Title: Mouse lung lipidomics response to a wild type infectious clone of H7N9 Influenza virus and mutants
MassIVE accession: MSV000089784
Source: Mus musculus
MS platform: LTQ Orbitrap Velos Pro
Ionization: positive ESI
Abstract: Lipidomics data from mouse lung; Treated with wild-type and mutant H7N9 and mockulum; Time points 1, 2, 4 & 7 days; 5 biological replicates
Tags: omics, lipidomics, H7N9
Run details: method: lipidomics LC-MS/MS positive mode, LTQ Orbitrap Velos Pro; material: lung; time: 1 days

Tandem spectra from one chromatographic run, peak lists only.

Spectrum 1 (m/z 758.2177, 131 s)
122.122(0.05); 134.874(0.05); 149.044(0.54); 150.125(0.05); 167.054(0.13); 184.073(0.12); 221.083(0.37); 225.041(0.30); 239.094(0.19); 246.974(0.06); 281.050(0.70); 285.008(0.08); 288.241(0.06); 299.060(1.00); 341.016(0.43); 344.974(0.19); 355.068(0.31); 359.026(0.73); 415.034(0.43); 429.085(0.10); 636.932(0.06); 730.204(0.06)

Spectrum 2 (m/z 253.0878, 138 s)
95.085(0.04); 111.126(0.06); 121.053(0.04); 135.126(0.04); 137.129(0.04); 139.078(0.07); 141.110(0.04); 161.061(0.03); 165.202(0.07); 169.189(0.05); 171.004(0.04); 174.973(0.07); 176.958(0.10); 182.079(0.06); 193.003(0.06); 195.021(0.24); 195.772(0.06); 207.247(0.15); 209.049(0.12); 210.017(0.04); 211.148(0.09); 217.221(0.18); 225.083(0.05); 235.122(1.00); 236.153(0.05)

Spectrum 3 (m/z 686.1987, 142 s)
341.201(0.10); 342.019(0.05); 343.083(0.06); 355.159(0.12); 356.145(0.04); 357.151(0.18); 371.056(0.06); 429.117(0.36); 430.170(0.31); 431.147(1.00); 623.505(0.06); 669.009(0.05)

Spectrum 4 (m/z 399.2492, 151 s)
129.086(0.08); 199.100(0.13); 255.148(0.59); 273.171(0.10); 299.151(1.00); 300.066(0.03); 381.243(0.07)

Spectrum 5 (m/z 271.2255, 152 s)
98.975(0.40); 184.036(0.42); 197.043(0.19); 203.029(0.33); 212.068(1.00); 228.937(0.12); 229.047(0.39); 231.921(0.18); 261.102(0.12)

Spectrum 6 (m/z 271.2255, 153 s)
113.090(0.05); 139.097(0.06); 151.140(0.05); 156.973(0.04); 167.180(0.07); 200.080(0.03); 207.187(0.03); 211.122(0.18); 212.174(0.12); 213.142(0.13); 217.200(0.06); 225.241(0.13); 226.142(0.04); 227.032(0.10); 229.282(0.13); 230.813(0.06); 233.269(0.10); 235.148(0.26); 237.217(0.10); 240.199(0.04); 243.131(0.11); 249.253(0.15); 252.262(0.04); 253.217(1.00); 254.313(0.39)

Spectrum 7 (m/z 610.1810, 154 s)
149.044(0.17); 167.054(0.04); 221.083(0.27); 239.093(0.12); 266.998(0.03); 281.049(0.14); 285.008(0.34); 299.060(0.19); 344.974(0.06); 355.067(1.00); 400.982(0.11); 415.034(0.10); 418.992(0.07); 425.324(0.05)

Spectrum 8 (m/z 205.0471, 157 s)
114.057(0.06); 116.134(0.07); 121.029(0.11); 123.145(0.12); 135.080(0.14); 141.988(0.04); 145.044(0.63); 146.086(0.06); 149.010(0.09); 157.072(0.16); 159.132(0.05); 161.112(0.19); 163.935(1.00); 173.004(0.09); 177.171(0.10); 187.075(0.34); 187.997(0.20)

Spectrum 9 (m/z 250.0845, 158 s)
143.094(0.08); 153.840(0.07); 187.802(0.03); 190.077(0.11); 205.095(0.17); 206.067(0.67); 206.977(1.00); 208.159(0.06); 222.174(0.04); 232.139(0.34); 233.203(0.14)

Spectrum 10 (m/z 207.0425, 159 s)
111.058(0.05); 123.165(0.04); 133.020(0.03); 145.052(0.07); 147.136(0.03); 154.100(0.08); 161.107(0.04); 161.983(0.10); 171.144(0.13); 179.056(0.15); 189.138(1.00)

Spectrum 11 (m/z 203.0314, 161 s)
117.112(0.03); 142.082(0.29); 143.067(0.15); 149.995(0.04); 157.079(0.07); 159.168(0.04); 161.087(0.03); 161.967(1.00); 184.153(0.06); 185.222(0.24); 186.125(0.10)

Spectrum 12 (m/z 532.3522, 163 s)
319.108(0.04); 375.170(1.00); 431.232(0.78); 487.294(0.29); 532.352(0.05)

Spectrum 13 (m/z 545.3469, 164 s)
137.060(0.22); 213.095(0.04); 266.153(0.17); 276.232(0.05); 283.344(0.23); 297.050(0.09); 380.362(0.13); 410.107(0.19); 423.362(0.11); 425.102(0.16); 447.337(0.20); 449.311(0.15); 468.465(0.16); 482.284(0.20); 484.224(0.24); 487.028(0.19); 489.387(0.27); 500.128(0.31); 503.277(0.30); 512.309(0.07); 516.340(0.09); 517.487(0.13); 527.343(1.00); 528.146(0.25); 529.305(0.65)

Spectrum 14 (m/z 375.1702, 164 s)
263.045(1.00); 319.108(0.84); 375.171(0.19)

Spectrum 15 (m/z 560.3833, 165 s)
431.220(0.21); 461.909(0.03); 479.409(0.07); 485.293(0.04); 487.305(1.00); 497.301(0.06); 515.332(0.14); 516.343(0.03); 524.079(0.04); 525.478(0.03); 528.257(0.05); 542.338(0.19); 543.367(0.09)

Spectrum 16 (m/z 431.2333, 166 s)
263.045(0.10); 319.108(0.58); 375.170(1.00)

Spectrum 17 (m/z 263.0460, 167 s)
115.008(0.04); 135.168(0.06); 137.049(0.05); 138.167(0.06); 145.029(0.05); 163.096(0.04); 165.029(0.08); 175.202(0.05); 183.153(0.14); 185.105(0.08); 197.908(0.05); 203.141(0.07); 209.151(0.05); 217.118(0.19); 218.163(0.07); 227.211(0.06); 231.074(0.16); 235.119(0.17); 245.151(1.00); 246.076(0.11)

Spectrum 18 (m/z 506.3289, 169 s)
93.970(0.04); 95.084(0.05); 187.165(0.04); 223.045(0.04); 232.016(0.05); 253.160(0.05); 318.706(0.05); 324.705(0.06); 371.825(0.06); 375.164(0.16); 376.173(0.54); 377.176(0.81); 432.233(0.29); 433.239(1.00); 489.302(0.50)

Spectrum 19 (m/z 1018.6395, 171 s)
321.133(0.34); 406.038(0.31); 441.320(0.86); 531.416(0.56); 534.128(0.35); 569.284(0.20); 570.356(0.68); 618.027(1.00); 641.742(0.39); 701.601(0.38); 748.303(0.67); 832.484(0.65); 838.359(0.38); 898.453(0.51); 919.305(0.74); 920.363(0.25); 931.446(0.24); 946.492(0.32); 958.466(0.64); 966.211(0.72); 972.710(0.69); 973.552(0.31); 986.479(0.42); 989.721(0.50); 1000.538(0.95)

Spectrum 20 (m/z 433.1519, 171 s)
215.060(0.08); 222.973(0.06); 244.988(0.07); 279.069(0.20); 320.962(0.21); 335.128(0.16); 375.147(0.05); 376.167(0.24); 377.103(1.00)

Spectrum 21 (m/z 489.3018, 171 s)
319.104(0.06); 320.111(0.14); 321.114(0.17); 375.174(0.07); 376.173(0.61); 377.176(1.00); 431.223(0.04); 432.238(0.03); 433.239(0.17)

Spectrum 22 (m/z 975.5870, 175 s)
263.033(0.07); 319.156(0.08); 320.075(0.10); 321.185(0.04); 375.161(0.59); 376.182(0.58); 377.131(0.19); 377.969(0.04); 431.212(0.38); 432.243(0.58); 433.244(0.26); 487.362(0.73); 488.342(1.00); 489.317(0.70); 919.655(0.03); 957.581(0.06)

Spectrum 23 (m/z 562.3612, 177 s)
92.941(0.04); 135.011(0.03); 153.935(0.04); 216.142(0.03); 261.850(0.04); 270.073(0.04); 338.743(0.03); 375.170(1.00); 415.189(0.04); 430.051(0.04); 431.233(0.68); 435.697(0.04); 487.295(0.16); 529.456(0.04)

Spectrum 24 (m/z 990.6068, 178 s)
229.931(0.16); 326.203(0.17); 348.189(0.16); 373.116(0.21); 375.139(0.70); 432.272(0.32); 441.327(0.21); 448.301(0.21); 485.459(0.27); 487.421(0.54); 488.194(0.20); 503.273(0.30); 504.391(0.49); 508.288(0.35); 526.456(0.17); 641.562(0.17); 664.426(0.17); 808.158(0.30); 849.680(0.47); 855.647(0.17); 878.475(0.20); 881.048(0.28); 934.714(0.75); 946.839(0.24); 948.986(0.26); 954.365(0.17); 972.443(1.00); 973.113(0.34)

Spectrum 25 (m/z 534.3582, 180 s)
94.056(0.04); 243.006(0.04); 319.102(0.07); 328.315(0.03); 360.057(0.03); 375.164(0.18); 376.173(0.73); 377.176(1.00); 399.076(0.03); 399.719(0.04); 404.176(0.04); 420.140(0.04); 431.241(0.06); 432.235(0.44); 433.238(0.98); 488.294(0.06); 489.301(0.45); 495.115(0.04)

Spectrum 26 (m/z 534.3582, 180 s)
432.265(0.14); 433.235(0.19); 487.494(0.05); 488.376(0.44); 489.308(1.00); 490.084(0.07)

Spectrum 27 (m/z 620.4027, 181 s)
133.999(1.00); 183.122(0.04); 279.324(0.05); 328.980(0.08); 341.291(0.06); 431.314(0.07); 448.260(0.04); 449.290(0.05); 486.711(0.06); 487.350(0.50); 488.541(0.06); 489.491(0.05); 510.273(0.06); 517.353(0.05); 522.485(0.12); 539.400(0.06); 546.437(0.11); 557.380(0.19); 560.411(0.07); 564.230(0.05); 575.393(0.06); 582.430(0.04); 584.515(0.05); 585.332(0.08); 588.353(0.07); 601.792(0.22); 602.461(0.70); 603.414(0.68)

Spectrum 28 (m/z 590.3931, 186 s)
487.332(0.23); 509.428(0.05); 527.425(0.06); 545.428(0.06); 549.282(1.00); 550.143(0.05); 554.575(0.04); 555.397(0.04); 572.384(0.30); 573.433(0.22); 580.919(0.04); 581.898(0.04)

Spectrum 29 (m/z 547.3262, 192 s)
484.465(0.04); 487.291(1.00); 488.403(0.05); 502.427(0.05); 511.495(0.03); 512.393(0.04); 529.333(0.30); 530.291(0.06); 538.632(0.04)

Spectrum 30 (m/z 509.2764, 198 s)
307.207(0.11); 308.158(0.06); 337.297(0.07); 435.353(0.07); 437.401(0.12); 438.390(0.15); 445.209(0.07); 446.327(0.20); 447.438(0.07); 449.079(0.37); 450.350(0.11); 451.469(0.08); 452.385(0.08); 453.360(0.13); 463.344(0.27); 464.336(0.19); 465.149(0.10); 473.439(0.11); 474.494(0.09); 477.400(0.26); 481.389(0.13); 482.516(0.08); 490.591(0.25); 491.428(1.00); 492.385(0.24); 497.426(0.08); 499.937(0.07); 500.751(0.07)

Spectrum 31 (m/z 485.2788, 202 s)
93.011(0.02); 104.992(0.05); 128.953(0.04); 144.926(0.09); 154.829(0.02); 160.900(0.03); 179.037(0.02); 237.867(0.02); 238.943(0.11); 258.014(0.02); 374.258(0.02); 439.032(0.02); 485.278(1.00)

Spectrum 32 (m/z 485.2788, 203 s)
282.191(0.07); 295.014(0.08); 309.381(0.09); 313.025(0.12); 320.886(0.50); 323.126(0.09); 336.899(0.26); 337.797(0.10); 353.140(0.08); 355.091(0.10); 364.979(0.12); 366.869(0.18); 377.128(0.08); 385.098(0.08); 386.911(0.26); 387.853(0.08); 397.137(0.15); 401.992(0.15); 402.898(1.00); 404.054(0.14); 414.189(0.08); 419.073(0.11); 425.290(0.24); 440.713(0.29); 442.066(0.18); 453.037(0.43); 467.275(0.46); 468.175(0.14)

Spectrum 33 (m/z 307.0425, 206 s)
160.901(0.04); 175.001(1.00); 176.874(0.05); 207.042(0.08); 209.040(0.14); 246.996(0.06); 264.084(0.53); 289.909(0.03); 307.042(0.76)

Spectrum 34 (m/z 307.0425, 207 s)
148.970(0.05); 174.958(1.00); 224.998(0.07); 231.033(0.03); 246.953(0.46); 248.053(0.04); 261.101(0.05); 262.996(0.10); 264.044(0.71); 280.150(0.03); 289.259(0.34); 289.915(0.13)

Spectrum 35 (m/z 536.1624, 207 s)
149.044(0.60); 167.054(0.15); 221.083(0.11); 223.062(0.09); 239.094(0.06); 281.050(0.78); 299.060(1.00); 326.964(0.07); 341.016(0.10); 344.975(0.24); 359.027(0.14); 415.035(0.45)

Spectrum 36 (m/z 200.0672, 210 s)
140.016(0.25); 140.976(0.15); 157.954(0.34); 158.949(1.00); 164.169(0.03); 182.148(0.14)

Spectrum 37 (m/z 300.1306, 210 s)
98.096(0.06); 100.112(0.04); 169.026(0.05); 182.164(0.05); 201.015(0.09); 203.031(0.04); 212.068(0.05); 229.047(0.20); 240.099(0.21); 258.898(0.05); 266.089(0.24); 268.085(0.06); 276.969(0.04); 298.104(1.00)

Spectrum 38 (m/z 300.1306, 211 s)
203.155(0.03); 224.061(0.04); 229.099(0.29); 240.192(0.24); 241.016(0.12); 255.276(0.13); 256.076(0.07); 257.103(0.07); 258.318(0.04); 259.035(0.28); 263.226(0.03); 265.107(0.04); 268.050(0.07); 268.929(0.03); 270.131(0.03); 282.200(0.15); 283.212(1.00); 298.086(0.13)

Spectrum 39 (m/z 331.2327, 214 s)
185.153(1.00); 187.111(0.09); 199.098(0.19); 256.210(0.12)

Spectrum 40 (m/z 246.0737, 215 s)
158.021(0.07); 186.052(0.14); 201.016(0.09); 203.031(1.00); 246.073(0.66)

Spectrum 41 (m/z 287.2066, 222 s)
155.160(0.15); 177.035(0.30); 205.072(0.04); 227.073(0.12); 255.175(1.00); 269.195(0.11); 270.200(0.18)

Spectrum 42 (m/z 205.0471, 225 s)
85.100(0.17); 107.018(0.04); 145.117(0.23); 146.018(0.04); 149.072(0.07); 159.133(0.07); 160.037(0.08); 161.072(0.14); 162.068(0.04); 163.108(0.07); 163.981(0.34); 173.137(0.24); 177.213(0.08); 188.113(1.00)

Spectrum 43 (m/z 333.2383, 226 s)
185.103(0.86); 186.097(1.00); 187.084(0.85); 188.097(0.12); 189.143(0.07); 199.093(0.13); 200.116(0.17); 201.090(0.18); 256.256(0.06); 257.201(0.16); 258.174(0.16); 276.269(0.04); 290.167(0.03); 315.237(0.07)

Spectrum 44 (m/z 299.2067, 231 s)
137.110(0.05); 155.076(0.13); 185.216(0.08); 187.131(0.05); 197.178(0.08); 198.124(1.00); 199.028(0.13); 201.161(0.07); 210.225(0.05); 211.158(0.07); 215.157(0.24); 217.080(0.06); 221.258(0.04); 223.093(0.04); 229.197(0.04); 239.188(0.14); 253.193(0.20); 254.213(0.16); 255.209(0.05); 256.159(0.13); 257.224(0.09); 257.963(0.04); 263.111(0.15); 264.120(0.05); 267.190(0.23); 271.336(0.06); 281.213(0.86); 282.231(0.19)

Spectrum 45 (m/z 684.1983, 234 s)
128.946(0.03); 149.044(0.46); 167.054(0.08); 207.062(0.03); 218.812(0.03); 221.083(0.42); 223.063(0.06); 225.042(0.46); 239.093(0.18); 266.996(0.04); 281.050(0.12); 285.008(0.41); 299.059(0.18); 324.985(0.06); 341.016(0.56); 342.995(0.03); 355.068(0.31); 359.026(1.00); 400.982(0.12); 418.994(0.08); 423.256(0.03); 475.004(0.04)

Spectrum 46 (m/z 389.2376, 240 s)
185.116(0.05); 199.092(0.16); 243.114(0.10); 288.204(1.00); 289.014(0.03); 314.220(0.07); 357.282(0.11)

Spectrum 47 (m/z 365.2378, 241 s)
156.137(0.06); 174.148(1.00); 224.102(0.04); 256.128(0.39); 288.154(0.07)

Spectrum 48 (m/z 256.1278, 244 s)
142.129(0.04); 196.214(0.04); 211.063(0.05); 212.116(0.04); 213.198(0.06); 224.052(1.00); 225.079(0.03); 238.235(0.47); 239.149(0.24)

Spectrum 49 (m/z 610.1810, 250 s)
149.044(0.14); 167.054(0.03); 221.083(0.25); 239.093(0.11); 266.997(0.04); 281.050(0.15); 285.008(0.30); 299.060(0.17); 344.974(0.05); 355.068(1.00); 400.983(0.11); 415.035(0.08); 418.993(0.06); 425.324(0.07)

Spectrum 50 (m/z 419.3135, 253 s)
127.072(0.64); 149.011(0.12); 167.038(0.04); 199.156(0.03); 265.215(0.10); 275.111(1.00); 293.142(0.35); 297.866(0.03); 308.994(0.05); 320.222(0.06); 343.254(0.06); 355.218(0.05); 361.303(0.03); 374.299(0.05); 384.236(0.04); 387.155(0.14); 401.346(0.23); 402.251(0.09); 410.651(0.05)

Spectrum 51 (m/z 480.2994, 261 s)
339.300(0.11); 417.251(0.05); 435.197(1.00); 448.256(0.06); 462.293(0.12); 463.265(0.07)
